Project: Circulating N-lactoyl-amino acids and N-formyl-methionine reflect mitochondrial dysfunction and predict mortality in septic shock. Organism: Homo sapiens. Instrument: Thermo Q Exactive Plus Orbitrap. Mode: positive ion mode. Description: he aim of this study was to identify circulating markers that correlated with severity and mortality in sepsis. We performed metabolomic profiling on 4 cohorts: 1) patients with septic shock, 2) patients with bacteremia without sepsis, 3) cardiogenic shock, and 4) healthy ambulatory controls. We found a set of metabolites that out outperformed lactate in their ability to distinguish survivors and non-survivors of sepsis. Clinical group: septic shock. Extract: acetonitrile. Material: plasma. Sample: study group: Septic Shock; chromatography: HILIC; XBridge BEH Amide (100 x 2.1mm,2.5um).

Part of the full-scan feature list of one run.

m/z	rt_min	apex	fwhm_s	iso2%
198.185	14.41	3.7e4	12	-
353.027	14.41	3.4e4	39	-
334.913	14.41	3.0e4	52	-
125.108	14.43	1.4e5	9	-
125.082	14.43	3.0e4	21	-
128.107	14.48	9.6e4	56	-
258.279	14.48	8.8e4	10	-
172.170	14.48	8.0e4	6	-
156.138	14.48	4.7e4	17	-
218.937	14.48	4.1e4	141	-
184.170	14.48	2.9e4	12	-
122.097	14.50	6.7e5	6	-
281.049	14.50	4.1e5	44	-
297.022	14.50	8.9e4	41	-
188.176	14.50	6.1e4	44	-
278.903	14.50	5.9e4	58	-
528.199	14.50	4.1e4	87	-
279.012	14.50	4.0e4	57	-
431.165	14.50	3.6e4	70	-
305.045	14.50	3.4e4	60	-
338.342	14.50	3.3e4	8	-
200.059	14.50	2.9e4	96	-
454.162	14.50	2.8e4	70	-
263.056	14.52	2.1e5	87	-
274.274	14.52	1.6e5	6	-
242.973	14.52	4.9e4	31	-
309.986	14.52	3.3e4	40	-
283.045	14.52	2.9e4	40	-
337.049	14.54	4.8e4	35	-
361.020	14.54	4.1e4	40	-
246.243	14.56	2.7e5	6	-
447.347	14.56	2.9e4	12	-
218.212	14.61	6.2e4	6	-
139.123	14.63	1.2e5	8	-
339.038	14.63	1.1e5	45	-
216.099	14.63	4.5e4	12	-
221.090	14.65	3.8e4	61	-
304.300	14.69	1.7e5	9	-
315.068	14.69	1.0e5	38	-
346.311	14.69	9.2e4	8	-
219.174	14.69	6.3e4	5	-
345.098	14.69	3.4e4	65	-
395.920	14.69	3.2e4	57	-
317.056	14.72	2.9e5	49	-
223.045	14.72	1.1e5	62	-
348.326	14.72	1.0e5	8	-
332.331	14.72	5.5e4	12	-
277.072	14.72	5.3e4	53	-
303.087	14.72	4.9e4	68	-
219.186	14.72	3.4e4	9	-
329.031	14.72	3.3e4	51	-
446.136	14.72	3.1e4	72	-
233.201	14.72	2.9e4	9	-
355.012	14.72	2.9e4	47	-
397.916	14.72	2.8e4	48	-
230.248	14.74	4.2e5	6	-
242.284	14.74	5.0e4	5	-
270.279	14.76	4.9e4	8	-
342.975	14.76	4.0e4	58	-
291.087	14.76	4.0e4	52	-
228.269	14.76	3.7e4	5	-
97.076	14.78	9.4e4	28	-
272.295	14.78	3.7e4	6	-
202.217	14.80	1.5e5	8	-
118.086	14.82	8.4e5	17	-
359.125	14.82	3.6e5	70	-
289.072	14.82	1.7e5	60	-
386.124	14.82	1.5e5	64	-
396.916	14.82	1.1e5	51	-
330.098	14.82	9.9e4	75	-
391.961	14.82	9.2e4	55	-
457.161	14.82	6.2e4	71	-
174.185	14.82	4.7e4	10	-
190.107	14.82	3.9e4	249	-
375.262	14.82	3.7e4	21	-
318.060	14.82	3.4e4	44	-
760.585	14.82	3.4e4	40	-
199.108	14.82	3.3e4	100	-
224.095	14.84	1.4e5	54	-
287.092	14.84	4.7e4	64	-
205.170	14.84	4.3e4	13	-
375.098	14.87	7.1e4	66	-
191.154	14.93	1.7e5	16	-
165.139	14.95	7.6e4	12	-
474.894	14.95	2.8e4	42	-
630.549	14.97	3.2e4	17	-
177.139	15.02	2.1e5	10	-
137.107	15.04	3.1e5	12	-
120.081	15.04	2.5e5	10	-
185.165	15.04	4.1e4	8	-
136.112	15.13	5.0e4	7	-
100.112	15.23	4.1e5	42	-
701.631	15.23	4.9e4	24	-
